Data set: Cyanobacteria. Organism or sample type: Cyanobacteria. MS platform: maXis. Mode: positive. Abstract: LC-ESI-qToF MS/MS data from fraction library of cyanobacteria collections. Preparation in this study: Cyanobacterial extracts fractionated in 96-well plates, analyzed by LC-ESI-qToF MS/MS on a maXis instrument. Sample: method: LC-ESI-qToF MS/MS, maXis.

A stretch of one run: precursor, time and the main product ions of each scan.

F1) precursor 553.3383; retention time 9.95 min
m/z;intensidade
135.0464;4.9
143.0233;4.4
160.0502;5.6
166.0851;4.4
170.0371;8.9
171.0196;13.8
172.0274;6.6
173.0167;6.1
201.9765;3.5
202.0633;51.6
203.0681;5.5
204.0604;13.9
404.3310;5.4
440.0954;3.8
440.2938;100.0
441.2945;31.2
442.2903;31.9
442.3400;3.5
443.2911;4.9
444.3077;4.2
550.6239;4.1
551.3508;32.4

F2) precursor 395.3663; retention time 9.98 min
m/z;intensidade
93.0747;9.7
116.8846;9.7
120.0843;10.3
128.0664;10.5
133.0987;16.0
134.1137;12.0
145.1006;18.1
147.1177;19.1
157.0998;18.9
161.1317;12.0
162.1444;9.1
173.1335;9.3
189.1673;9.1
226.9621;11.2
228.2772;9.5
255.2143;9.1
315.3037;9.7
362.1982;11.0
393.2095;98.4
393.2971;48.7
393.3824;9.5
395.3661;100.0

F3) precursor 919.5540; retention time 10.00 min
m/z;intensidade
226.9502;10.8
448.2228;12.5
476.2547;11.9
491.2381;15.3
495.2950;24.8
506.2651;17.3
507.2681;17.7
518.2256;17.0
519.2621;12.8
535.2236;18.9
535.2612;12.4
563.2675;17.3
564.2635;21.8
578.2886;27.3
579.2953;12.5
604.2663;14.2
609.2784;25.3
610.2773;12.3
652.2888;11.6
789.9976;13.1
901.5297;12.7
919.5536;100.0

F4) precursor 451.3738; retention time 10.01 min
m/z;intensidade
123.1128;4.9
128.1519;6.5
139.0186;5.4
178.9744;5.3
209.1240;5.2
245.0717;5.3
254.1428;8.4
261.1291;6.8
269.8619;5.2
375.2563;5.3
381.2909;5.4
381.9168;5.6
382.8353;4.8
384.1878;7.6
393.2085;4.6
407.1788;4.9
408.7909;5.0
413.2610;12.6
414.2675;4.8
448.7383;5.6
449.1999;5.3
451.3759;100.0

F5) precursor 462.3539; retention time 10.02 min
m/z;intensidade
111.0442;3.2
120.9844;3.2
124.0775;2.9
155.1432;3.3
158.9718;4.2
222.0622;2.7
330.2473;2.7
335.2172;2.6
362.9292;2.8
379.3228;3.8
380.3507;8.3
381.3528;5.2
382.3484;4.6
393.2477;2.7
402.3302;4.2
407.2830;3.4
415.3557;2.6
438.2474;2.6
457.4437;3.2
459.2994;2.8
459.4892;3.0
462.3543;100.0

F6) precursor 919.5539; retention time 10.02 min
m/z;intensidade
477.2686;16.1
480.5522;15.1
491.2430;25.4
503.2448;19.1
506.2690;40.0
507.2661;17.1
514.2422;15.3
518.2303;29.2
533.2424;15.3
535.2377;18.9
535.2682;14.8
536.2436;30.5
537.2574;13.6
563.2652;23.5
564.2676;24.5
578.2909;16.1
579.2940;17.4
580.2899;14.9
622.2755;33.2
623.2791;17.9
651.2858;16.2
919.5580;100.0

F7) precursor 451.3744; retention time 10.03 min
m/z;intensidade
175.0712;5.9
203.0781;5.6
261.1707;6.1
298.9798;7.6
312.9880;6.7
325.1601;5.9
369.2007;5.6
381.2984;6.7
393.2034;10.7
413.2668;14.8
414.2329;5.9
415.5017;5.9
426.3918;8.7
448.7805;8.1
449.2272;8.2
449.3003;5.5
449.7631;6.2
451.3738;100.0

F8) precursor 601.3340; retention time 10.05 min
m/z;intensidade
126.0517;7.6
135.0419;14.5
166.0852;31.2
195.0087;7.8
226.9486;8.0
248.0943;27.3
270.0842;9.9
278.2766;8.3
279.1260;13.1
285.1445;8.0
289.2119;8.3
327.9367;8.5
430.3265;8.7
430.9219;7.8
475.1452;8.0
488.2932;9.2
565.3605;16.7
565.5311;9.0
598.2559;16.3
599.3348;8.7
599.4463;11.5
601.3354;100.0

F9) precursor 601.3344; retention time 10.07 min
m/z;intensidade
134.0638;7.9
135.0434;11.5
138.0929;12.0
153.0545;17.9
166.0871;24.3
167.0890;6.2
199.0931;4.6
220.0961;8.0
224.0329;4.7
226.9509;8.7
248.0919;14.5
249.0941;7.1
269.0984;4.7
278.2883;5.1
279.1317;8.0
287.0935;4.7
430.3269;9.5
471.2875;5.9
515.2672;5.7
565.3638;5.1
599.3332;6.9
601.3359;100.0

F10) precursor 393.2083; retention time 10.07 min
m/z;intensidade
149.0320;6.8
158.9642;7.7
170.9976;7.1
184.8822;5.7
226.9498;8.2
260.0109;6.4
313.1606;7.9
349.2703;7.9
387.2559;8.6
390.2505;5.4
391.1758;10.9
391.2225;7.3
391.2964;8.2
393.2072;100.0

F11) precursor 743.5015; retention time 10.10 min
m/z;intensidade
158.9641;10.1
171.1146;6.0
200.9488;10.5
203.0978;5.7
226.9516;9.8
242.9355;5.2
264.1832;4.8
265.9628;4.9
266.9693;5.6
326.2445;4.9
386.2379;5.2
401.9407;5.1
460.3168;6.0
605.4186;5.0
621.3583;4.9
632.3873;9.8
641.3912;5.2
668.4247;5.8
720.5605;6.0
740.5303;7.1
741.4718;17.1
743.5068;100.0

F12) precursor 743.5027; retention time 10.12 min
m/z;intensidade
197.9727;7.9
200.9484;10.6
226.9524;8.6
265.9602;9.8
288.0753;6.6
295.1752;6.2
422.8806;5.7
437.1267;6.3
466.5247;6.3
469.9286;5.2
470.1297;6.0
534.9035;6.9
537.9318;5.7
540.9054;5.6
578.3669;6.5
595.4202;6.2
633.4068;6.9
672.3770;5.3
739.5154;6.0
740.4996;8.1
741.4740;11.6
743.5071;100.0

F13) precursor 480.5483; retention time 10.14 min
m/z;intensidade
133.0874;4.1
161.8097;6.2
178.1204;4.1
184.8932;4.6
209.0430;4.8
209.1121;4.1
226.2575;5.8
238.1203;5.3
242.3000;5.3
245.9600;4.7
252.8907;6.6
270.3227;5.5
275.9571;4.3
332.7037;5.4
346.9862;3.9
413.1153;4.0
425.2456;5.0
441.3439;7.0
461.8424;3.8
466.3959;5.0
477.3162;4.5
480.5498;100.0

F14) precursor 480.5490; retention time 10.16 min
m/z;intensidade
203.0612;2.3
212.1597;2.4
220.9486;2.7
226.9575;2.5
231.1366;2.8
243.2803;3.3
256.2953;2.3
271.0794;2.7
273.8027;2.6
288.9218;2.4
306.9160;2.4
345.1355;2.3
402.8530;2.6
407.1988;2.6
415.2747;2.4
441.2986;5.5
444.7671;3.8
463.2170;2.5
465.5545;2.3
475.3535;2.3
477.2569;2.7
480.5504;100.0

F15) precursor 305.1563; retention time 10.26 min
m/z;intensidade
113.0562;4.9
158.9696;3.9
170.0723;3.6
171.0965;3.6
177.0173;3.8
178.1525;4.2
212.2350;3.4
223.9793;2.9
231.1940;3.3
238.9104;2.9
245.1244;3.2
260.8877;3.8
281.3059;3.0
302.1299;3.5
303.1031;6.8
303.1330;10.6
303.1938;3.1
305.1584;100.0

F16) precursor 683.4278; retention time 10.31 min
m/z;intensidade
142.0621;7.6
149.9396;9.5
255.9733;7.3
302.9815;8.6
303.1443;6.9
306.8878;7.8
311.3107;7.6
320.8605;12.1
343.2190;8.5
380.8593;6.6
389.8686;10.2
437.3228;7.6
442.3022;7.1
456.8478;7.3
473.2683;6.9
493.2751;6.9
601.0383;8.1
613.3347;11.1
614.6990;7.1
615.3604;9.3
681.3705;6.7
683.4341;100.0

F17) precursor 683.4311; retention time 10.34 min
m/z;intensidade
144.9374;10.9
174.0799;11.8
192.1428;12.0
226.9499;9.5
260.0816;9.7
280.9957;9.7
298.3127;10.4
309.1130;12.2
372.2550;9.3
427.2802;10.4
481.8628;9.5
484.3651;10.2
528.8137;11.8
613.3364;15.4
636.3265;10.0
651.9293;11.8
657.3014;10.0
679.4151;10.0
680.2609;9.7
680.3867;9.7
681.4120;23.8
683.4313;100.0

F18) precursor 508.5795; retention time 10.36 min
m/z;intensidade
76.9097;5.5
142.0599;5.3
158.9644;5.4
226.9515;6.8
230.0337;7.1
260.9813;5.3
283.1318;6.3
306.8972;8.8
317.1144;5.3
328.2289;5.7
419.1451;7.5
437.1236;5.8
437.2415;8.7
438.2397;5.8
441.2936;10.0
466.2550;6.1
478.7836;6.6
492.5732;5.3
504.3034;6.3
506.3122;5.7
506.3525;5.4
508.5823;100.0

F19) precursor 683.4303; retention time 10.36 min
m/z;intensidade
122.9694;6.7
129.9925;7.2
190.9722;7.2
226.9500;7.9
243.9421;7.2
248.1378;6.8
281.9378;8.7
312.3268;7.5
320.8645;13.5
337.0822;6.5
388.8510;7.2
405.1574;7.2
469.9150;7.7
613.3406;9.2
615.4452;7.5
628.0052;6.8
629.3076;6.8
674.8735;7.3
680.4695;6.8
681.5029;8.2
681.5753;7.2
683.4326;100.0

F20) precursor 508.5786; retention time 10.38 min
m/z;intensidade
143.0659;6.8
145.8999;6.1
164.1093;7.3
226.9545;17.2
229.1350;7.1
241.2730;6.2
268.1874;8.2
270.3154;6.2
300.9760;7.3
303.9041;6.4
306.9000;8.8
347.2428;8.2
378.2038;6.4
381.1900;7.7
430.0866;6.5
437.2264;6.8
441.3087;7.0
491.4784;7.1
504.2275;8.5
505.3409;8.2
506.5563;6.5
508.5832;100.0

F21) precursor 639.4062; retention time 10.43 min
m/z;intensidade
158.9692;8.7
183.0953;6.6
200.9536;9.1
216.0940;7.4
226.9548;13.7
301.1712;6.9
303.1858;7.4
382.7452;7.1
437.1467;12.2
439.1850;7.4
467.2302;7.3
488.3674;7.9
500.9204;8.6
528.8040;7.4
547.5905;7.4
552.4073;8.4
553.2961;11.2
569.3105;21.8
586.6003;8.4
637.4172;10.7
637.5283;9.1
639.4029;100.0

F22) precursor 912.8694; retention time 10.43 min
m/z;intensidade
158.9650;4.8
226.9497;7.0
228.9689;3.5
371.1782;3.3
430.9203;5.1
448.7925;3.2
494.5638;100.0
495.5667;47.1
496.5672;14.1
497.5763;3.8
534.2780;3.8
535.2215;3.0
606.7947;3.0
870.2752;3.3
909.7272;4.4

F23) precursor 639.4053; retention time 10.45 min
m/z;intensidade
158.9593;6.5
172.0401;9.1
218.9148;6.6
224.1639;7.6
226.9465;7.5
265.9576;8.6
283.2563;6.5
284.2847;6.6
362.9555;7.8
377.2440;10.2
430.9156;7.6
437.1479;9.7
566.8851;6.8
569.3096;7.5
592.3021;7.1
600.1456;7.0
621.3635;7.0
625.3971;7.1
636.4955;8.1
637.3052;7.1
637.4670;11.3
639.4043;100.0

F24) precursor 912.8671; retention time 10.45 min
m/z;intensidade
226.9543;8.1
269.2473;3.2
301.1760;4.8
306.9026;3.0
327.7418;3.2
362.9200;4.5
464.1595;3.1
494.5657;100.0
495.5696;37.6
496.5693;16.8
497.5667;3.6
518.2440;3.7
649.2635;3.5
651.2894;3.3
735.9105;3.6
760.8403;3.3

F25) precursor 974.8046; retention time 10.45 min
m/z;intensidade
158.9670;9.6
176.1551;9.2
226.9542;14.6
265.9817;11.7
362.9269;22.1
430.9134;24.6
441.2989;10.4
472.9105;9.6
494.5654;100.0
495.5674;44.1
496.5759;16.0
497.5692;9.4
558.4929;10.0
566.8951;20.9
592.8049;9.2
597.3892;8.8
702.8571;12.9
835.3524;10.9
838.8431;17.6
859.7683;8.8
893.8238;9.8
906.8215;13.3

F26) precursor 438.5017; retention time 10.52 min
m/z;intensidade
129.9858;6.8
204.0410;5.5
206.0817;7.4
210.1616;6.2
220.9282;7.0
226.9502;6.1
231.0824;5.5
240.2602;6.8
242.2851;8.9
243.2837;8.8
253.8861;7.7
317.2032;6.1
321.8709;6.5
369.1592;7.6
369.2434;6.5
371.1657;7.6
372.1633;5.9
373.1122;7.7
401.7716;7.3
435.2368;6.8
436.3711;6.7
438.5021;100.0

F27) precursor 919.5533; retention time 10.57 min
m/z;intensidade
226.9507;32.3
362.9315;14.2
438.4973;20.3
441.3005;31.4
442.2999;17.7
443.3079;17.0
476.2620;15.2
491.2384;13.3
495.5668;15.7
497.5795;16.8
503.2541;19.0
505.2526;14.4
506.2699;19.4
518.2318;25.1
521.2642;15.7
535.2389;41.8
563.2626;18.7
578.2879;20.3
622.2741;29.2
719.3481;18.5
884.5610;14.1
919.5598;100.0

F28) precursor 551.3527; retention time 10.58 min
m/z;intensidade
167.0905;7.7
186.0808;7.1
211.0250;7.9
214.1823;7.1
216.0973;7.1
271.1484;7.1
320.1840;7.9
417.8991;7.1
441.2964;10.9
464.3017;7.2
465.2435;7.4
465.5075;7.9
469.2250;7.9
481.2599;9.4
485.2768;7.6
508.5583;7.6
510.5620;7.1
533.3041;7.2
549.3141;9.6
549.3562;7.4
549.6378;7.7
551.3549;100.0

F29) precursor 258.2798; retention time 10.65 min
m/z;intensidade
173.1068;42.1
176.1128;51.8
186.0968;53.0
218.0675;51.8
219.1033;56.6
226.9947;43.4
256.2928;100.0

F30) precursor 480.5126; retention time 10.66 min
m/z;intensidade
127.1534;4.9
169.0874;4.6
228.2649;7.1
256.2625;6.3
257.2722;5.2
265.9583;4.5
267.1776;4.1
284.2923;7.7
289.1881;4.6
307.2506;4.1
373.6846;4.5
395.4727;3.9
411.2367;5.0
413.2652;4.6
441.2958;60.5
442.3009;15.4
446.2875;4.1
477.3182;9.6
478.2780;4.1
478.3227;4.2
478.7874;6.1
480.5153;100.0

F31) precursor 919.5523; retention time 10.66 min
m/z;intensidade
226.9495;63.1
301.1738;23.4
362.9231;35.4
438.5041;100.0
439.5076;29.6
441.2957;55.9
442.3006;27.0
477.2624;24.1
491.2369;24.1
493.2619;31.8
495.5703;54.7
496.5701;82.9
497.5757;26.6
534.2540;24.5
535.2258;22.6
563.2730;31.0
578.2803;31.8
609.2831;26.3
622.2733;25.2
841.5189;23.0
917.5909;23.0
919.5528;81.0

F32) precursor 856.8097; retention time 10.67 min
m/z;intensidade
158.9610;6.8
226.9544;18.7
228.1987;6.5
257.0986;6.5
265.9659;13.8
315.1566;7.4
316.1578;7.6
385.1750;6.5
411.1600;6.5
430.9020;15.1
438.5010;54.2
439.5047;50.7
441.2970;100.0
442.3029;44.8
443.3090;6.5
446.9352;7.5
494.5604;16.2
495.5661;9.8
634.9061;7.2
690.7499;6.8
853.5880;8.6
854.5867;7.0

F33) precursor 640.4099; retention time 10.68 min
m/z;intensidade
127.0367;19.3
131.0724;18.2
133.0885;19.3
158.9581;28.1
200.9508;15.0
207.0939;16.8
226.9508;17.9
263.2461;18.6
283.2699;19.7
306.8914;14.6
335.1807;18.6
362.9366;16.1
437.1462;19.7
554.1678;18.6
569.3232;23.3
570.3262;24.5
575.3458;20.1
593.5914;19.0
625.4882;17.2
637.3334;15.0
638.4628;18.2
640.4126;100.0

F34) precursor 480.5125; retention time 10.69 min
m/z;intensidade
127.0390;4.5
129.9878;3.9
171.1355;3.9
228.2295;8.6
228.2604;4.2
255.2860;4.2
256.2632;14.3
256.3029;4.1
265.9655;5.3
284.3055;4.0
297.1483;4.2
346.8789;3.9
364.8843;4.3
441.2971;51.9
442.2962;22.3
443.4749;4.0
453.2476;3.9
477.3135;6.5
478.2360;4.4
478.2875;4.5
478.7779;4.5
480.5118;100.0

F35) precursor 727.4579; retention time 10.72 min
m/z;intensidade
184.8969;8.9
226.9516;12.1
252.8704;8.0
265.9645;6.5
274.1418;6.5
293.1513;6.7
294.9430;11.5
311.2510;8.3
320.8705;7.3
351.0429;7.8
366.7343;6.7
394.2151;8.5
414.9703;7.1
525.8226;8.7
591.8180;6.4
592.8134;11.2
674.3867;6.7
685.4453;10.8
694.4529;6.5
712.9468;6.5
723.5158;9.0
727.4583;100.0

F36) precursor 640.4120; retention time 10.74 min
m/z;intensidade
135.0002;14.3
226.9508;26.3
232.9098;13.6
232.9739;14.3
283.2606;14.6
295.1860;15.3
300.9793;14.3
301.1779;14.3
302.1807;14.0
311.2758;15.3
315.0974;14.9
386.3715;14.9
397.2284;14.9
405.2614;17.9
437.1896;16.0
501.4736;15.6
560.2899;14.9
570.3027;15.3
628.2444;16.3
637.4231;24.6
638.5728;14.9
640.4109;100.0

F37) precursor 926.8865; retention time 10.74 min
m/z;intensidade
158.9659;11.5
226.9525;31.4
242.9328;8.9
265.9608;9.9
301.2072;9.5
362.9250;15.3
386.8568;8.8
438.5102;9.3
494.5666;100.0
495.5696;59.3
496.5703;13.9
510.5665;8.0
522.5804;8.2
522.6214;8.2
524.8259;8.2
536.3278;8.9
536.3740;10.6
622.0490;8.2
682.7342;8.4
906.9752;8.8
922.0040;19.5
923.0063;14.6

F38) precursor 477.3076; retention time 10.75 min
m/z;intensidade
108.0799;61.5
135.0002;50.0
137.0172;44.8
158.9647;49.0
172.1160;47.9
196.9967;49.0
216.9172;43.8
228.2311;46.9
242.9886;51.0
256.2628;59.4
270.9779;44.8
272.9111;45.8
284.2938;53.1
301.1811;44.8
409.3463;46.9
410.1440;43.8
415.2708;60.4
459.2704;77.1
474.3445;63.5
475.2989;55.2
475.8014;64.6
477.3119;100.0

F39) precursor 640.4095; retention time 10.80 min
m/z;intensidade
157.0905;11.9
189.0929;12.1
199.1214;14.8
205.1084;14.6
222.2256;11.9
226.9507;21.8
228.9633;12.1
283.2557;12.4
284.2883;11.9
296.3396;15.9
310.3181;12.4
312.3619;13.5
341.0144;12.7
385.3747;17.3
460.8003;11.9
492.9532;12.4
498.9055;15.1
566.8907;12.4
569.3220;16.7
611.2063;11.9
637.4460;12.7
640.4128;100.0

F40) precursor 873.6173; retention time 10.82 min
m/z;intensidade
79.9680;11.7
158.9655;19.5
226.9522;73.2
227.9589;11.1
266.9702;10.6
294.9344;11.1
362.9216;29.9
430.9149;25.0
438.5048;100.0
439.5097;32.6
441.3006;36.4
442.3015;27.5
455.3094;78.0
457.2746;16.8
498.9004;17.5
542.2633;11.1
566.8882;12.4
741.8797;13.3
802.5333;10.4
809.5908;11.3
855.4171;11.7
869.5794;11.7

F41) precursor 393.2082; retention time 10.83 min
m/z;intensidade
158.9666;14.6
186.8827;4.0
189.0246;5.7
191.0714;4.5
256.9652;5.2
325.0531;6.0
342.9728;5.9
346.7871;4.5
364.0569;4.1
369.6566;4.6
371.1773;3.9
390.1983;3.7
390.2650;3.4
391.1713;4.9
391.2776;4.0
393.2114;100.0

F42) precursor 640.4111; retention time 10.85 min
m/z;intensidade
227.1992;19.0
283.2560;23.5
301.1782;21.3
311.2974;33.5
336.9474;23.5
362.9148;28.9
371.1621;25.3
401.9344;19.9
436.9369;20.4
438.1483;27.1
442.8727;21.7
468.3077;26.7
489.8170;19.9
498.9106;21.3
525.5428;20.4
569.3073;49.3
583.2951;24.4
616.3597;19.9
621.0974;19.9
622.6011;21.7
637.2015;26.7
640.4043;100.0

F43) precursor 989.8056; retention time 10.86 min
m/z;intensidade
200.9559;9.2
226.9525;21.0
242.9251;15.8
279.1940;24.2
294.9403;21.6
320.8593;10.7
347.7663;12.2
362.9250;24.6
369.1709;9.9
430.8345;10.5
471.1201;12.4
475.1765;10.1
491.1790;9.5
494.5623;100.0
495.5711;44.3
542.8937;10.3
557.0731;10.1
557.4926;96.6
558.5585;9.0
647.8967;9.9
719.8496;14.7
855.8361;13.9

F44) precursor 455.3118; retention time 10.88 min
m/z;intensidade
131.9285;3.1
167.0906;3.3
168.9713;3.3
184.8883;3.0
239.1447;3.2
252.8758;3.2
254.3048;3.6
287.1749;3.3
310.2025;3.0
315.1577;3.9
316.1761;3.0
320.8585;3.6
321.9030;3.3
329.0842;3.3
386.9701;3.1
419.7526;3.5
437.2029;2.9
441.3073;3.2
453.1968;4.1
453.2454;6.2
453.5283;3.1
455.3121;100.0

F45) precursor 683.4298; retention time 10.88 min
m/z;intensidade
158.9635;8.8
186.8935;6.3
226.9500;10.0
230.9281;6.2
268.0181;6.3
276.1529;7.8
282.0579;5.3
298.9080;5.6
311.2902;5.3
320.8684;6.3
322.1565;6.6
324.9955;7.1
347.7809;5.3
362.9202;6.4
429.0869;8.5
437.1613;6.0
442.8808;5.5
494.5625;6.4
613.3422;9.8
649.4524;7.6
681.4806;5.8
683.4326;100.0

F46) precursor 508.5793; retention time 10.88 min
m/z;intensidade
94.0642;6.3
151.9424;5.6
204.0581;5.5
221.1353;6.5
226.9515;5.8
254.2001;6.7
273.1382;5.2
282.3087;4.8
302.1858;5.7
320.8825;6.3
327.2238;5.8
372.1594;5.1
381.1920;10.4
407.2314;5.5
437.1529;9.1
439.2736;5.8
441.2945;13.3
469.7902;5.7
480.5241;6.7
506.2990;6.1
506.5503;9.8
508.5804;100.0

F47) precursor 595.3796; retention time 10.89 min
m/z;intensidade
132.9881;9.0
155.0691;10.3
184.8909;12.7
185.8882;12.9
190.9228;9.0
243.1191;12.7
252.8765;9.9
265.9590;9.9
294.9401;12.3
325.0816;9.9
346.7832;9.6
352.7984;9.2
353.1910;9.9
379.2498;8.8
397.2168;13.1
430.9063;9.0
456.3230;8.8
456.8344;12.5
524.8376;13.3
525.2864;28.9
593.3948;9.9
595.3817;100.0

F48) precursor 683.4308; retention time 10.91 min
m/z;intensidade
158.9656;11.1
226.9494;9.1
242.9389;6.1
251.8729;5.2
259.2894;6.5
281.0791;6.2
302.0574;5.4
345.2427;6.1
347.1313;6.1
362.9748;5.1
369.3499;5.4
408.0587;6.1
409.0845;6.9
412.7518;5.8
441.3152;5.2
443.9489;5.3
457.8611;6.2
480.7886;5.2
613.1608;5.8
649.4364;5.2
652.8543;6.5
683.4332;100.0

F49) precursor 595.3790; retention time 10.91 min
m/z;intensidade
158.9649;6.7
175.9519;6.5
226.9500;23.3
231.1729;6.5
258.9754;6.8
289.1104;7.9
294.9390;6.7
331.1812;7.0
362.9257;13.0
430.9122;6.7
457.3034;6.7
481.2513;7.0
512.9479;6.5
525.2828;8.2
527.2926;11.6
551.8420;7.8
552.5529;6.5
553.4567;11.2
555.4620;11.8
561.8407;7.0
593.8633;7.0
595.3787;100.0

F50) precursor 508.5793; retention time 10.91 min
m/z;intensidade
127.0390;8.0
166.0885;6.1
185.0802;6.2
226.9533;7.4
254.2841;10.7
255.2854;8.4
265.9625;7.2
270.3132;7.8
287.1544;6.8
301.1779;6.5
322.1347;6.1
351.1588;7.7
381.2169;6.5
382.1968;6.1
389.2207;6.2
438.2530;8.7
441.3003;9.6
492.5366;5.9
496.8180;7.0
506.5039;7.0
506.5658;14.2
508.5817;100.0

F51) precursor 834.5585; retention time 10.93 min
m/z;intensidade
158.9628;16.0
226.9534;54.7
252.8719;14.8
299.1783;14.1
362.9235;12.2
411.2489;13.7
430.9159;11.8
433.2271;17.9
434.2318;12.2
437.2743;31.4
438.2786;21.1
469.3072;18.2
470.2318;25.7
470.3027;15.2
524.3103;15.8
546.2897;29.3
566.8853;32.3
578.3139;21.3
579.3250;13.7
634.8729;13.1
702.8749;27.8
834.5621;100.0

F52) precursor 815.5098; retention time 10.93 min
m/z;intensidade
109.1003;8.1
129.9833;8.1
158.9693;7.6
219.0857;7.1
226.9530;12.7
274.9829;8.4
299.0727;8.1
340.2096;8.8
359.2267;9.3
362.9225;8.4
378.2679;8.6
379.2337;7.9
379.2725;7.3
399.2776;7.6
430.9304;7.8
448.8940;7.3
469.3029;7.4
495.5898;10.6
529.9812;7.8
676.8649;10.2
813.4781;7.8
815.5161;100.0

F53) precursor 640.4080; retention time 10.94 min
m/z;intensidade
129.9878;16.3
169.0797;21.8
176.0389;20.2
227.9582;16.7
267.0541;17.1
271.2006;18.7
283.2631;28.8
311.3002;17.5
336.9197;17.9
368.9866;22.2
369.7745;17.5
375.1943;26.4
401.9266;16.3
430.9183;19.5
438.1416;17.5
556.1985;21.0
569.3212;40.1
570.2937;17.9
573.8439;20.2
607.3983;42.4
636.7229;16.3
640.4091;100.0

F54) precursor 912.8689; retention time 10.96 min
m/z;intensidade
205.1281;4.4
226.9519;15.1
242.9279;5.5
265.9647;5.6
275.1742;4.5
281.9371;4.3
362.9337;4.7
366.9096;5.0
482.5398;6.9
494.5648;100.0
495.5669;41.8
496.5701;6.5
522.6118;4.8
556.7992;4.5
572.7239;5.5
605.8902;4.5
714.5153;4.2
714.7761;4.4
774.3386;5.0
909.5444;6.6
910.6249;4.7
910.7482;4.8

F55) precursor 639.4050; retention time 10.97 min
m/z;intensidade
155.0616;6.0
164.9492;5.4
226.9491;5.3
228.9663;5.9
327.1625;5.5
329.2718;5.1
357.1441;5.0
362.9305;5.8
365.9386;5.1
392.1241;6.2
420.9112;5.2
430.9084;5.6
459.8353;5.8
469.9366;5.1
503.0419;5.9
550.2679;5.2
570.3058;7.9
603.4910;5.3
636.3720;5.5
637.3812;6.1
637.5393;6.9
639.4064;100.0

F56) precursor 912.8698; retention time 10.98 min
m/z;intensidade
200.9567;7.7
226.9520;11.2
263.0850;5.3
270.3101;4.4
301.1693;4.4
362.9232;6.5
392.8890;4.5
430.9183;8.9
494.5664;100.0
495.5688;38.5
496.5662;11.7
498.9037;5.3
518.2357;7.1
556.8422;5.0
567.9194;4.5
641.8160;4.8
711.1103;4.5
758.6581;4.5
788.8563;4.5
909.5324;5.8
909.6296;6.8
910.5573;5.3

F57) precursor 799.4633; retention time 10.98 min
m/z;intensidade
166.0887;14.0
189.0847;7.7
226.9495;10.3
228.9573;7.4
248.0908;21.6
249.1074;7.1
270.9911;9.1
301.1103;11.7
320.8588;10.5
344.2581;11.0
362.9826;7.1
430.9262;18.4
486.3486;7.4
498.8935;10.2
543.2545;27.1
544.2502;7.1
545.2593;11.7
546.2537;8.0
628.4412;11.4
763.4809;11.4
797.5485;12.2
799.4661;100.0

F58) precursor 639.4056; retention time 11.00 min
m/z;intensidade
159.9622;8.7
226.9527;13.6
283.2642;10.0
295.8943;9.6
296.3327;9.4
298.9836;10.4
300.9691;8.5
326.9609;10.0
329.2482;8.9
394.2196;8.9
432.8730;8.7
432.9144;14.2
434.8546;11.8
437.1523;12.0
537.9286;12.4
569.3041;27.6
570.3171;22.8
573.8350;8.7
607.4971;9.6
637.3792;10.2
637.5154;13.8
639.4068;100.0

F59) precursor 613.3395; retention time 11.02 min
m/z;intensidade
107.0745;9.4
149.0434;17.4
157.0753;10.7
158.9617;11.8
239.0998;9.9
266.9947;11.6
285.0120;20.0
299.0565;9.2
326.9612;10.5
355.0703;41.0
356.0701;19.5
357.0646;18.5
373.1576;9.6
507.0820;9.6
577.1255;13.3
610.1826;24.5
610.3102;9.4
611.1772;24.5
611.2928;13.1
611.3396;14.1
611.4233;13.3
613.3408;100.0

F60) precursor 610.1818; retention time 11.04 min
m/z;intensidade
58.0242;7.2
221.0857;21.5
226.9521;10.2
266.9965;17.3
281.0580;14.7
282.0490;11.5
282.3158;17.8
285.0135;13.2
299.0558;9.3
326.9608;11.3
353.2729;8.2
355.0670;57.0
356.0697;33.2
357.0667;8.8
371.1079;10.4
404.9156;7.2
474.9306;7.4
578.1412;7.6
606.6564;8.5
607.9236;7.2
608.6667;21.5
610.1847;100.0
